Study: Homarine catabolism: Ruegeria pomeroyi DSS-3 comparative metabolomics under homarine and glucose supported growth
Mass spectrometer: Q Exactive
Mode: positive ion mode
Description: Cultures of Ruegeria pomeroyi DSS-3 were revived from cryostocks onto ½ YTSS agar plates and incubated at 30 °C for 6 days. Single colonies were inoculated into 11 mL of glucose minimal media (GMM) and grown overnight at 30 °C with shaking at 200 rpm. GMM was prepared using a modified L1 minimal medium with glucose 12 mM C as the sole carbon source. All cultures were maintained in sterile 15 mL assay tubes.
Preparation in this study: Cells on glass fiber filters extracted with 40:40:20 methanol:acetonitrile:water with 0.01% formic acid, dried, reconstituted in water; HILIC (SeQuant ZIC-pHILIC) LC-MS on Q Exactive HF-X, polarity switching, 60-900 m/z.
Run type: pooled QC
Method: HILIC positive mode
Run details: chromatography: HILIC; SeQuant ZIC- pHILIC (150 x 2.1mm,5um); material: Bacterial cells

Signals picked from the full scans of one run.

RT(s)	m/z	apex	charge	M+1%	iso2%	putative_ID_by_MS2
495	98.0716	1.7e5	-	-	-
495	73.0766	1.7e5	-	-	-
497	105.0742	1.7e5	-	-	-
498	134.0812	3.2e5	-	-	-
499	104.0709	3.7e6	-	-	-
514	112.0508	2.7e5	-	-	-
516	194.1175	8.1e5	1	11	-
519	112.0508	1.6e5	-	-	-
520	118.0653	3.2e5	-	-	-
521	177.0359	6.8e5	-	-	-
523	193.0099	1.6e5	-	-	-
523	194.0845	2.5e5	-	-	-
524	138.0549	3.7e5	-	-	-
525	126.1365	8.6e5	-	-	-
525	156.0572	8.6e5	1	2	-
525	80.1316	3.1e5	-	-	-
525	156.0514	2.1e5	-	-	-
525	61.0404	1.9e5	-	-	-
525	138.0275	1.9e5	1	5	-
526	155.0539	1.9e7	-	-	-
526	152.0566	4.3e5	1	7	89
526	295.1286	2.2e5	-	-	-
526	154.0509	1.6e5	-	-	-
527	118.0653	3.4e5	-	-	-
528	261.1443	7.9e5	-	-	-	gamma-Glutamylleucine, C11H20N2O5 [M+H]+
530	212.0949	4.4e6	1	7	-	C7H18NO4S+
531	141.0737	4.8e5	-	-	-
531	181.0113	2.3e5	-	-	-
531	568.2961	2.1e5	-	-	-
531	124.1002	1.9e5	-	-	-
531	87.0922	1.7e5	-	-	-
534	122.0813	1.7e5	-	-	-
535	122.0813	2.2e5	-	-	-
536	122.0812	3.2e5	-	-	-
540	122.0813	6.3e5	-	-	-
542	118.0653	3.2e5	-	-	-
544	215.0814	2.6e5	-	-	-
544	122.0813	8.8e5	1	5	-
545	118.0653	2.8e5	-	-	-
550	118.0653	2.8e5	-	-	-
552	143.0814	5.6e5	1	7	-
555	130.1590	1.3e6	-	-	-
558	118.0653	3.2e5	-	-	-
560	115.0868	1.8e5	-	-	-
561	340.0469	5.4e5	-	-	-
562	159.1208	4.2e5	-	-	-
562	338.0498	6.8e5	-	-	-
562	336.0528	3.3e5	-	-	-
562	136.1120	1.9e5	-	-	-
563	551.0612	2.9e5	-	-	-
563	116.0708	1.5e6	1	6	-	C5H10NO2+
563	714.0642	4.3e5	-	-	-
563	177.0433	4.1e5	-	-	-
563	158.1174	4.8e6	-	-	-
563	342.0440	2.2e5	-	-	-
563	554.0567	3.2e5	-	-	-
563	84.0449	3.1e5	-	-	-
563	391.0529	1.7e5	-	-	-
564	122.1083	6.1e5	-	-	-
565	121.1021	1.6e5	-	-	-
565	555.0553	2.1e5	-	-	-
565	123.1146	2.7e6	1	7	-
565	194.1174	4.3e5	-	-	-
565	77.1097	2.2e5	1	7	-
566	114.0915	2.2e5	-	-	-
566	446.0533	3.6e5	-	-	-
566	285.0466	1.7e5	-	-	-
567	501.0535	1.6e5	-	-	-
567	709.0723	1.5e6	1	12	-
567	552.0597	4.3e5	-	-	-
567	393.0499	1.7e5	-	-	-
567	550.0626	1.7e5	-	-	-
567	713.0662	3.5e6	-	-	-
567	711.0692	2.9e6	-	-	-
567	715.0632	2.8e6	1	11	56
567	719.0574	6.7e5	-	-	-
569	553.0583	3.8e5	-	-	-
569	707.0753	3.4e5	-	-	-
571	115.0868	6.5e5	-	-	-
571	721.0544	2.2e5	-	-	-
571	161.0919	2.1e7	1	7	-
571	144.0654	6.4e6	1	6	1	C6H10NO3+
571	130.0499	7.3e5	1	6	-
572	448.0503	2.4e5	-	-	-
572	499.0564	2.0e5	-	-	-
572	497.0594	1.7e5	1	10	-
572	444.0563	3.1e5	-	-	-
573	84.0449	5.4e5	-	-	-
573	712.0673	4.0e5	-	-	-
574	162.0895	1.7e5	-	-	-
574	179.0404	3.9e5	-	-	-
575	60.0451	3.8e5	-	-	-
575	60.0644	3.3e5	-	-	-
577	114.0915	2.0e5	-	-	-
580	118.0653	3.5e5	-	-	-
585	247.1286	1.2e6	1	11	-
592	247.0575	3.9e5	-	-	-
593	118.0653	3.5e5	-	-	-
594	162.0759	9.0e6	-	-	-
595	98.0604	9.7e5	-	-	-
595	116.0708	3.9e5	1	6	-
595	163.0792	5.8e5	-	-	-
598	256.0813	1.7e5	-	-	-
599	190.1072	2.4e5	-	-	-
600	104.0709	3.7e6	1	5	-
600	144.0847	2.5e5	-	-	-
601	86.0606	2.5e5	-	-	-
602	97.0764	3.8e5	-	-	-
602	143.0814	3.9e6	-	-	-
602	234.0768	3.1e5	-	-	-
611	118.0653	3.4e5	-	-	-
616	130.0471	5.8e5	-	-	-
618	118.0653	3.2e5	-	-	-
620	120.0656	8.1e5	1	5	-
621	158.1175	5.4e5	-	-	-
624	102.1281	6.2e5	-	-	-
625	158.1538	2.0e5	-	-	-
626	191.1025	6.0e5	1	8	-
626	118.0653	2.9e5	-	-	-
635	118.0653	2.9e5	-	-	-
647	290.1343	5.7e5	-	-	-
648	118.0653	3.0e5	-	-	-
650	129.0658	1.1e6	1	6	-	C5H9N2O2+
651	118.0653	3.0e5	-	-	-
656	139.0178	2.2e5	1	7	-
659	102.0553	1.7e5	-	-	-
659	90.0554	9.8e5	-	-	-
660	191.0401	3.8e5	-	-	-
661	152.0316	1.7e5	-	-	-
661	169.0582	3.4e6	1	6	-	C5H10N2NaO3+
661	225.0535	2.4e5	-	-	-
662	185.0321	3.1e5	-	-	-
662	130.0498	2.9e7	1	6	-
662	151.0476	3.6e5	-	-	-
663	93.0742	3.4e6	1	3	1
663	171.0762	1.8e6	-	-	-
663	83.0609	1.4e6	-	-	-
663	101.0713	8.4e5	1	5	-	C4H9N2O+
663	147.0762	4.8e7	1	6	1
664	148.0735	3.6e5	-	-	-
664	132.0540	2.0e5	-	-	-
665	353.0551	1.1e6	-	-	-
667	83.0609	1.4e6	-	-	-
668	181.1271	2.6e5	-	-	-
669	169.1271	2.0e5	-	-	-
671	664.1161	3.4e5	-	-	-
672	141.0468	8.3e5	-	-	-
673	138.0881	1.7e5	-	-	-
674	212.0528	1.7e5	-	-	-
677	62.0607	5.1e5	-	-	-
677	123.0553	1.9e5	1	8	-
677	136.0617	3.4e5	-	-	-
679	258.1099	4.5e5	1	11	-
683	136.1120	1.7e5	-	-	-
684	83.0609	1.6e6	-	-	-
684	233.1129	5.4e5	-	-	-
685	83.0609	1.5e6	1	5	-
686	144.9821	4.8e5	-	-	-
687	60.0644	5.0e5	-	-	-
688	106.0501	2.7e5	-	-	-
688	146.9803	2.0e5	-	-	-
689	150.0643	1.2e6	-	-	-
690	149.0574	4.8e5	-	-	-
690	80.0501	2.5e5	-	-	-
690	171.0762	2.2e6	1	8	-
690	148.0602	1.3e8	1	6	-	glutamic acid, C5H9NO4 [M+H]+
690	130.0498	3.0e7	1	6	1
690	60.0451	6.5e5	-	-	-
690	295.1132	3.3e5	-	-	-
690	194.0844	2.3e5	-	-	-
690	212.0949	2.7e6	1	7	-
690	106.0502	2.9e5	-	-	-
690	84.0449	1.9e7	1	5	-
690	131.0339	2.9e5	-	-	-
690	103.0586	2.8e5	-	-	-
691	102.0553	6.0e6	-	-	-
691	118.0653	3.7e5	-	-	-
692	226.0375	5.2e5	-	-	-
692	85.0289	3.2e5	-	-	-
694	170.0422	4.3e5	-	-	-
699	219.0974	8.2e5	-	-	-
699	192.0241	4.7e5	1	7	-
703	141.0736	1.7e5	-	-	-
707	90.0554	1.1e6	1	4	-
707	162.0759	2.2e5	1	8	-
708	346.0091	3.0e5	-	-	-
710	377.1453	3.8e6	-	-	-
710	372.1900	1.0e6	1	1	-
710	76.0399	3.2e5	-	-	-
710	86.0606	1.9e5	-	-	-
712	393.1192	3.0e5	-	-	-
712	376.1420	4.8e5	-	-	-
712	188.0552	1.8e5	1	9	-
713	210.0372	4.5e5	1	9	-
718	134.0447	9.9e5	-	-	-	C4H7NO4 [M+H]+
718	118.0653	3.1e5	-	-	-
719	141.0737	5.6e5	-	-	-
719	87.0922	4.2e5	-	-	-
719	181.0113	2.1e5	-	-	-
719	101.0713	1.9e5	-	-	-
719	124.1001	1.6e5	-	-	-
722	87.0922	5.7e5	-	-	-
722	101.0713	3.1e5	-	-	-
722	141.0737	2.5e5	-	-	-
726	176.1029	3.1e5	1	7	-
727	276.1188	9.3e5	-	-	-	C10H18N3O6+
727	205.0818	2.2e5	1	9	-
727	298.1007	1.8e5	1	12	-
727	159.0763	2.0e5	-	-	-
733	134.0811	2.2e5	-	-	-
734	87.0922	1.2e6	1	4	-
734	101.0713	5.9e5	-	-	-
734	141.0736	4.7e5	-	-	-
734	147.0763	4.4e5	-	-	-
734	85.1327	3.6e5	-	-	-
734	141.1133	2.6e5	1	5	-
734	161.0920	2.3e5	-	-	-
734	181.0113	2.0e5	-	-	-
734	103.0869	1.8e5	-	-	-
737	118.0653	3.2e5	-	-	-
738	141.0737	3.2e5	-	-	-
738	173.0305	2.5e5	1	4	-
741	118.0653	3.2e5	-	-	-
741	190.9926	2.6e5	-	-	-
746	118.0653	3.1e5	-	-	-
747	277.1392	4.3e5	-	-	-
754	141.0736	4.6e5	-	-	-
754	181.0113	2.0e5	-	-	-
755	87.0922	1.9e5	-	-	-
757	118.0653	3.3e5	-	-	-
759	87.0922	2.3e5	-	-	-
761	141.0737	2.8e5	-	-	-
761	376.1420	1.7e5	-	-	-
762	372.1900	4.1e5	-	-	-
762	377.1454	1.2e6	-	-	-
762	118.0653	3.2e5	-	-	-
765	118.0653	3.1e5	-	-	-
765	87.0922	2.2e5	-	-	-
774	118.0654	3.2e5	-	-	-
778	118.0653	3.4e5	-	-	-
783	118.0653	3.3e5	-	-	-
787	87.0922	3.0e5	-	-	-
787	141.0736	2.5e5	-	-	-
787	118.0653	3.3e5	-	-	-
790	87.0921	1.3e6	-	-	-
790	141.0736	7.5e5	-	-	-
790	148.0603	6.1e5	1	5	-
790	101.0713	4.6e5	-	-	-
790	181.0113	3.3e5	-	-	-
790	85.1327	3.2e5	-	-	-
790	97.0764	2.8e5	-	-	-
790	111.0919	2.6e5	-	-	-
790	124.1001	2.6e5	-	-	-
790	130.0499	2.3e5	-	-	-
790	103.0869	2.1e5	-	-	-
798	128.9535	3.6e5	-	-	-
803	118.0653	3.1e5	-	-	-
805	118.0653	3.1e5	-	-	-
806	87.0922	2.0e5	-	-	-
807	118.0653	3.0e5	-	-	-
809	118.0653	3.0e5	-	-	-
811	148.0603	1.1e6	1	5	-
811	101.0713	6.6e5	-	-	-
811	141.0736	5.7e5	-	-	-
811	141.1133	3.6e5	1	7	-
811	97.0764	3.1e5	-	-	-
811	130.0499	3.1e5	-	-	-
811	147.0763	2.6e5	-	-	-
811	111.0919	2.6e5	-	-	-
811	103.0869	2.5e5	-	-	-
811	181.0113	2.5e5	-	-	-
811	161.0920	2.4e5	-	-	-
811	124.1001	2.2e5	-	-	-
811	85.0765	2.1e5	-	-	-
811	69.0454	1.8e5	-	-	-
811	142.0799	1.7e5	-	-	-
811	126.1026	1.7e5	-	-	-
811	89.0714	1.7e5	-	-	-
811	84.0449	1.6e5	-	-	-
813	369.0502	2.2e5	1	12	3
814	87.0922	1.3e6	1	4	-
814	101.0713	5.3e5	-	-	-
814	85.1327	3.3e5	-	-	-
814	141.1133	3.0e5	-	-	-
814	85.0765	1.8e5	-	-	-
815	87.0922	1.0e6	1	4	-
815	148.0603	6.8e5	1	5	-
815	141.0737	6.3e5	-	-	-
815	130.0499	4.9e5	-	-	-
815	97.0764	4.4e5	-	-	-
815	111.0919	4.2e5	-	-	-
815	181.0113	3.1e5	-	-	-
815	161.0920	2.5e5	-	-	-
815	84.0449	2.2e5	-	-	-
815	124.1001	2.1e5	-	-	-
815	103.0869	2.1e5	-	-	-
815	126.1026	2.0e5	-	-	-
815	142.0800	1.9e5	-	-	-
815	97.9917	1.7e5	-	-	-
816	568.2961	1.7e5	1	26	-
817	148.0603	7.1e5	1	5	-
817	87.0922	6.3e5	-	-	-
817	101.0713	3.0e5	-	-	-
817	130.0499	2.7e5	-	-	-
817	141.0737	2.3e5	-	-	-
817	141.1133	2.3e5	-	-	-
817	97.0764	2.0e5	-	-	-
817	111.0919	2.0e5	-	-	-
817	161.0920	2.0e5	-	-	-
817	118.0653	3.1e5	-	-	-
822	139.0178	4.0e5	1	6	-
826	87.0922	2.0e5	-	-	-
826	130.0499	1.7e5	-	-	-
827	118.0653	3.6e5	-	-	-
827	164.9204	1.9e5	-	-	-
829	142.9384	2.6e5	-	-	-
829	262.8876	1.6e5	-	-	-
829	87.0921	1.9e6	-	-	-
829	101.0712	9.4e5	-	-	-
829	148.0603	7.7e5	1	6	-
829	141.1133	6.9e5	-	-	-
829	103.0869	3.4e5	-	-	-
829	97.0764	2.8e5	-	-	-
829	89.0714	2.8e5	-	-	-
829	85.0765	2.4e5	-	-	-
829	111.0919	2.3e5	-	-	-
829	69.0454	2.0e5	-	-	-
829	117.0660	1.9e5	-	-	-
829	147.0763	1.8e5	-	-	-
829	161.0919	1.8e5	-	-	-
829	126.1026	1.7e5	-	-	-
829	98.0716	1.7e5	-	-	-
829	75.0559	1.7e5	-	-	-
829	117.1024	1.6e5	-	-	-
832	118.0653	3.7e5	-	-	-
838	87.0921	9.6e5	-	-	-
838	101.0712	5.2e5	-	-	-
838	141.1133	3.9e5	-	-	-
838	148.0603	3.5e5	1	5	-
838	69.0454	1.8e5	-	-	-
838	97.0764	3.1e5	-	-	-
838	111.0919	2.5e5	-	-	-
838	103.0869	2.1e5	-	-	-
838	130.0498	1.8e5	-	-	-
838	126.1026	1.6e5	-	-	-
839	613.1588	2.6e5	1	25	11
843	118.0653	3.5e5	-	-	-
845	87.0922	8.7e5	-	-	-
845	101.0713	4.0e5	-	-	-
845	141.1133	3.0e5	-	-	-
845	69.0454	1.7e5	-	-	-
845	118.0653	3.4e5	-	-	-
847	118.0653	3.4e5	-	-	-
847	137.9830	2.3e5	-	-	-
847	60.0644	2.9e5	-	-	-
848	478.0093	6.0e5	-	-	-
848	230.9949	4.8e5	-	-	-
848	133.0277	6.2e6	1	0	5
848	363.0152	8.3e5	-	-	-
849	248.0214	2.7e6	1	0	2
849	593.0030	5.9e5	1	9	22
849	707.9970	3.8e5	1	13	27
849	87.0922	2.0e5	-	-	-
849	83.0609	1.5e6	-	-	-
849	250.0173	2.3e5	-	-	-
850	118.0653	3.4e5	-	-	-
852	118.0653	3.2e5	-	-	-
855	118.0653	3.3e5	-	-	-
855	87.0922	2.6e5	-	-	-
858	118.0653	3.4e5	-	-	-
862	118.0653	3.9e5	-	-	-
867	118.0653	3.8e5	-	-	-
867	142.9385	2.6e5	-	-	-
873	118.0653	3.5e5	-	-	-
874	104.0709	6.9e5	-	-	-
874	118.0653	3.5e5	-	-	-
876	87.0922	6.3e5	-	-	-
876	97.0764	2.2e5	-	-	-
876	111.0919	2.2e5	-	-	-
876	101.0713	2.0e5	-	-	-
880	164.9204	1.8e5	-	-	-
885	87.0922	8.7e5	-	-	-
885	101.0713	4.0e5	-	-	-
885	141.1134	2.7e5	1	6	-
888	118.0653	3.1e5	-	-	-
895	118.0653	3.7e5	-	-	-
896	62.0607	2.9e5	-	-	-
903	118.0653	3.5e5	-	-	-
905	118.0653	3.4e5	-	-	-
923	118.0653	3.6e5	-	-	-
924	87.0921	1.5e6	-	-	-
924	101.0712	6.3e5	-	-	-
924	141.1133	5.2e5	-	-	-
924	97.0764	3.8e5	-	-	-
924	111.0919	3.4e5	-	-	-
924	103.0869	2.8e5	-	-	-
924	117.0660	1.9e5	-	-	-
924	117.1024	1.8e5	-	-	-
924	89.0714	1.8e5	-	-	-
924	69.0454	1.7e5	-	-	-
